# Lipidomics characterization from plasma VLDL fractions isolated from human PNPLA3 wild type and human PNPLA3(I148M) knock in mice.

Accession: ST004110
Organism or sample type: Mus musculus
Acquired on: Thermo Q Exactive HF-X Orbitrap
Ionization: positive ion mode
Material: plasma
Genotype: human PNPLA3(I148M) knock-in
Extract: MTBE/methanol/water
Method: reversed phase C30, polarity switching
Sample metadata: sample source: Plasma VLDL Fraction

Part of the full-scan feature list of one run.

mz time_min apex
552.4778 17.15 4.4e5
743.6820 17.15 1.4e5
747.5238 17.15 1.3e5
476.3069 17.15 1.2e5
225.2073 17.15 9.6e4
939.8496 17.17 3.9e5
961.8312 17.17 3.7e5
283.2129 17.17 1.7e5
754.6954 17.17 1.6e5
798.7196 17.17 1.2e5
790.5892 17.17 1.1e5
241.2022 17.18 3.3e5
209.1648 17.18 1.6e5
392.2879 17.18 1.5e5
919.8805 17.18 1.4e5
668.6174 17.18 1.1e5
549.4850 17.20 2.0e5
601.4722 17.20 1.3e5
228.1168 17.20 1.1e5
623.5017 17.21 1.2e5
409.1984 17.21 1.1e5
251.2230 17.23 1.4e5
281.1598 17.23 1.0e5
263.1866 17.24 1.3e5
748.5213 17.24 1.1e5
246.2426 17.24 1.1e5
420.3319 17.25 1.7e5
297.2034 17.25 1.6e5
323.1826 17.25 1.5e5
633.6300 17.25 1.2e5
307.1880 17.25 1.2e5
337.1605 17.25 1.2e5
256.0871 17.25 1.1e5
329.1570 17.25 9.5e4
360.3237 17.27 1.2e5
302.3053 17.27 1.1e5
787.6681 17.30 2.4e5
496.3849 17.30 1.3e5
716.5527 17.30 1.3e5
585.4773 17.30 1.3e5
207.1492 17.30 1.3e5
546.2855 17.30 1.2e5
204.1241 17.31 1.5e5
245.1361 17.31 1.2e5
293.1969 17.31 1.2e5
264.1809 17.31 1.1e5
238.1660 17.33 9.6e4
1000.9020 17.34 1.1e5
770.6903 17.36 1.4e5
335.2554 17.36 1.2e5
294.2277 17.36 1.2e5
466.3747 17.36 1.1e5
665.5997 17.39 1.7e5
339.2139 17.39 1.5e5
354.2850 17.39 1.3e5
619.5965 17.39 1.2e5
341.1116 17.39 1.1e5
254.1693 17.39 1.1e5
407.3349 17.39 1.1e5
476.3069 17.39 1.1e5
230.1238 17.40 3.8e5
266.1475 17.40 1.4e5
246.1203 17.40 1.3e5
365.1924 17.40 1.2e5
353.2296 17.40 1.1e5
432.2383 17.40 1.1e5
321.2036 17.40 1.0e5
212.1757 17.40 1.0e5
340.3322 17.42 1.3e5
229.1047 17.42 1.3e5
272.9697 17.42 1.2e5
233.1536 17.42 9.9e4
456.4201 17.43 2.1e5
366.1394 17.43 1.3e5
406.2928 17.43 1.1e5
302.2337 17.43 1.0e5
235.1915 17.45 1.4e5
335.2191 17.46 1.4e5
601.4720 17.46 1.3e5
293.1970 17.46 1.3e5
564.5364 17.46 1.2e5
337.1604 17.46 1.0e5
381.3404 17.48 1.3e5
218.1080 17.48 1.3e5
224.7806 17.48 1.1e5
201.1234 17.48 1.1e5
541.4507 17.49 1.2e5
242.0347 17.50 1.3e5
360.3236 17.50 1.2e5
593.5985 17.52 3.2e5
264.1811 17.52 1.0e5
785.6886 17.52 9.8e4
615.5805 17.53 3.0e5
313.1982 17.53 1.7e5
744.6735 17.53 1.7e5
279.1575 17.53 1.3e5
265.1325 17.53 1.2e5
335.9782 17.53 1.0e5
277.0693 17.55 1.5e5
261.2424 17.55 1.3e5
578.5706 17.55 1.3e5
256.0870 17.55 1.2e5
667.6629 17.55 1.1e5
771.6118 17.56 2.7e5
366.1394 17.56 1.3e5
309.1672 17.56 1.3e5
239.0801 17.58 1.4e5
747.5235 17.58 1.2e5
217.1196 17.59 1.2e5
296.1710 17.59 1.1e5
748.5212 17.59 1.1e5
766.6562 17.61 3.2e5
295.2243 17.61 1.5e5
311.1447 17.61 1.3e5
364.3056 17.61 1.2e5
241.1547 17.61 1.1e5
208.1697 17.61 1.0e5
341.1570 17.62 1.4e5
772.6148 17.62 1.4e5
215.1755 17.62 1.2e5
1000.9035 17.62 1.1e5
354.2852 17.62 9.9e4
339.2506 17.62 9.5e4
286.2376 17.64 1.5e5
801.4949 17.64 1.2e5
224.7814 17.64 1.2e5
212.1758 17.64 1.2e5
430.3642 17.64 1.1e5
219.1240 17.64 1.0e5
223.0700 17.65 1.3e5
301.1262 17.65 1.1e5
261.1961 17.65 1.1e5
585.4772 17.65 1.0e5
220.9346 17.67 1.4e5
240.1899 17.67 1.4e5
258.1561 17.67 1.4e5
251.2230 17.67 1.3e5
790.5895 17.67 1.2e5
244.1405 17.68 1.6e5
668.6179 17.68 1.0e5
919.8811 17.70 2.4e5
378.3211 17.70 1.6e5
956.8762 17.70 1.5e5
333.2397 17.70 1.3e5
633.6298 17.70 1.3e5
272.1856 17.70 1.1e5
365.1923 17.70 1.1e5
229.1913 17.70 9.9e4
281.1597 17.71 1.2e5
373.1832 17.71 1.1e5
294.2277 17.71 1.1e5
228.1456 17.73 1.5e5
337.1981 17.73 1.0e5
210.0985 17.73 1.0e5
267.1438 17.73 1.0e5
226.1298 17.74 1.9e5
203.1503 17.74 1.5e5
341.1117 17.74 1.2e5
204.1239 17.74 1.2e5
732.5472 17.74 1.1e5
341.2299 17.76 1.4e5
740.5788 17.76 1.3e5
251.1253 17.76 1.3e5
321.2642 17.76 1.2e5
266.1385 17.76 1.2e5
751.6328 17.76 1.1e5
255.2179 17.77 2.2e5
496.3847 17.77 1.2e5
415.3032 17.79 2.9e5
577.5680 17.79 2.7e5
965.8650 17.79 1.9e5
726.6113 17.79 1.5e5
987.8461 17.79 1.3e5
278.1601 17.79 1.3e5
329.1568 17.79 1.0e5
676.6030 17.80 3.1e5
265.1325 17.80 1.3e5
261.1961 17.80 1.2e5
270.1558 17.80 1.1e5
279.1439 17.80 1.1e5
353.3243 17.80 1.0e5
770.6902 17.82 1.5e5
390.2978 17.82 1.3e5
366.1392 17.82 1.2e5
274.2014 17.82 1.2e5
407.3351 17.82 1.1e5
343.2456 17.83 1.2e5
304.1209 17.83 1.1e5
747.5232 17.83 9.9e4
311.1445 17.85 1.4e5
228.1167 17.85 1.3e5
413.3238 17.85 1.1e5
267.1929 17.86 1.6e5
335.9783 17.86 1.2e5
263.1865 17.86 1.2e5
271.1764 17.88 1.6e5
354.2850 17.88 1.1e5
294.2276 17.89 1.4e5
267.1439 17.89 9.9e4
243.1816 17.89 9.7e4
210.1795 17.91 2.1e5
215.1754 17.91 1.6e5
214.1801 17.91 1.5e5
281.2335 17.91 1.5e5
272.9696 17.91 1.3e5
256.1908 17.91 1.1e5
223.0700 17.91 9.6e4
563.5335 17.92 3.2e5
293.2086 17.92 1.4e5
305.1572 17.92 1.0e5
209.1648 17.94 1.6e5
210.0985 17.95 1.3e5
311.2077 17.95 1.1e5
240.1081 17.95 1.1e5
716.5530 17.95 9.7e4
279.1575 17.97 1.3e5
275.1464 17.97 1.3e5
392.2880 17.97 1.2e5
409.3718 17.97 1.1e5
1055.9442 17.98 4.2e5
1026.9339 17.98 1.4e5
748.5211 17.98 1.3e5
744.5931 17.98 1.3e5
732.5472 17.98 1.2e5
251.1253 17.98 1.1e5
299.2192 17.98 1.0e5
356.9093 17.98 9.7e4
432.2806 18.00 1.6e5
535.5025 18.00 1.4e5
286.2375 18.00 1.2e5
366.1394 18.01 1.2e5
430.3643 18.01 1.1e5
510.4035 18.01 1.1e5
476.3072 18.01 1.1e5
365.1925 18.03 1.2e5
245.1608 18.03 9.4e4
337.1605 18.04 1.4e5
293.1721 18.04 1.4e5
210.0852 18.04 1.3e5
233.1536 18.04 1.2e5
245.1719 18.04 1.2e5
264.1810 18.06 1.4e5
263.1492 18.06 1.3e5
224.7809 18.06 1.3e5
353.2296 18.06 1.1e5
751.6330 18.06 1.1e5
321.2397 18.06 1.0e5
503.4938 18.07 1.7e5
364.3055 18.08 1.3e5
790.5888 18.08 1.0e5
278.2690 18.08 9.9e4
740.5788 18.11 1.3e5
249.1335 18.11 1.3e5
311.1445 18.11 1.1e5
541.4508 18.13 1.5e5
341.2299 18.13 1.1e5
429.3188 18.14 1.6e5
340.3322 18.14 1.3e5
212.1394 18.14 1.3e5
265.1325 18.14 1.3e5
281.2334 18.14 1.2e5
649.6607 18.14 1.1e5
302.2335 18.14 1.1e5
266.2228 18.14 1.0e5
315.1225 18.16 1.4e5
301.1262 18.16 1.3e5
211.0928 18.16 1.2e5
218.1081 18.16 1.1e5
264.1811 18.16 1.1e5
719.6470 18.17 4.2e5
714.6891 18.17 3.1e5
369.2977 18.17 2.5e5
697.6609 18.17 1.9e5
333.2396 18.17 1.5e5
258.1562 18.17 1.3e5
335.9783 18.17 1.3e5
706.5945 18.17 1.2e5
229.1047 18.19 1.8e5
716.5523 18.19 1.1e5
213.0870 18.20 2.4e5
407.3347 18.20 1.5e5
291.2537 18.20 1.4e5
240.1530 18.20 1.3e5
321.2035 18.20 1.2e5
256.0869 18.20 1.0e5
210.0852 18.22 1.1e5
748.5217 18.23 1.1e5
740.5783 18.25 1.4e5
413.3238 18.25 1.1e5
217.1198 18.28 1.2e5
466.3749 18.28 1.2e5
240.1080 18.28 1.1e5
267.1568 18.29 1.6e5
277.2020 18.29 1.5e5
282.1174 18.29 1.4e5
430.3640 18.29 1.1e5
286.2375 18.29 1.1e5
245.1608 18.29 1.0e5
265.2386 18.30 2.2e5
477.4781 18.30 1.3e5
689.6434 18.30 1.3e5
761.6721 18.30 1.2e5
766.7167 18.30 1.2e5
564.5361 18.30 1.1e5
535.5028 18.30 1.1e5
335.2191 18.32 1.4e5
240.1899 18.32 1.4e5
759.6736 18.32 1.2e5
311.1446 18.32 1.2e5
238.1661 18.32 1.1e5
726.6113 18.33 1.5e5
341.1117 18.33 1.4e5
207.1492 18.33 1.3e5
785.6880 18.33 1.2e5
533.5409 18.35 3.8e5
339.2139 18.35 1.4e5
222.1348 18.35 1.4e5
510.4025 18.35 1.3e5
249.1460 18.35 1.2e5
327.3004 18.35 1.2e5
204.1239 18.35 1.2e5
210.0985 18.35 1.1e5
216.1456 18.35 1.1e5
278.2690 18.35 1.1e5
409.3720 18.35 1.0e5
251.1253 18.35 1.0e5
601.4721 18.35 1.0e5
534.5442 18.36 2.2e5
281.1722 18.36 1.7e5
497.4246 18.36 1.2e5
309.1672 18.36 1.1e5
744.6731 18.38 1.7e5
301.1260 18.38 1.2e5
732.5469 18.38 1.1e5
228.1456 18.38 1.1e5
1071.9394 18.38 1.1e5
232.1655 18.38 9.9e4
212.1757 18.39 1.3e5
211.1441 18.39 1.3e5
432.2383 18.39 1.3e5
271.1765 18.39 1.2e5
222.1713 18.39 9.9e4
329.1933 18.41 2.2e5
392.2879 18.41 1.4e5
245.1720 18.41 1.1e5
203.1503 18.41 1.1e5
353.2297 18.42 1.4e5
801.4947 18.42 1.3e5
243.0194 18.42 1.2e5
503.4940 18.42 1.1e5
305.1572 18.45 1.2e5
214.1802 18.47 1.7e5
770.6899 18.47 1.3e5
496.3848 18.48 1.6e5
549.5364 18.48 1.5e5
1026.9320 18.49 2.8e5
1052.9479 18.49 1.9e5
297.2034 18.49 1.5e5
261.2424 18.49 1.3e5
513.4196 18.49 1.3e5
333.2397 18.49 1.3e5
251.1253 18.49 1.2e5
557.4461 18.49 1.1e5
1011.9177 18.51 2.4e5
747.5234 18.51 1.6e5
499.4039 18.51 1.3e5
281.1597 18.51 1.1e5
354.2850 18.51 1.1e5
592.5671 18.51 9.5e4
1025.9337 18.52 1.6e5
606.6018 18.52 1.3e5
814.7145 18.52 1.0e5
240.1531 18.54 1.4e5
381.3404 18.54 1.4e5
466.3750 18.54 1.3e5
703.5407 18.54 1.2e5
226.1549 18.54 1.1e5
265.1324 18.55 1.4e5
282.1175 18.58 1.5e5
378.3209 18.58 1.4e5
215.1389 18.58 9.6e4
235.1915 18.63 1.4e5
217.1199 18.63 9.8e4
343.2456 18.64 1.4e5
413.3237 18.64 1.3e5
766.7178 18.64 1.0e5
266.2227 18.64 9.7e4
267.1930 18.64 9.4e4
224.7798 18.66 1.4e5
301.1261 18.66 1.3e5
339.2140 18.66 1.2e5
349.2345 18.67 1.4e5
364.3054 18.67 1.1e5
325.2598 18.67 1.1e5
995.9125 18.68 1.0e5
211.1441 18.68 1.0e5
1017.8950 18.70 2.3e5
373.1832 18.70 1.6e5
692.6155 18.70 1.5e5
228.1456 18.70 1.5e5
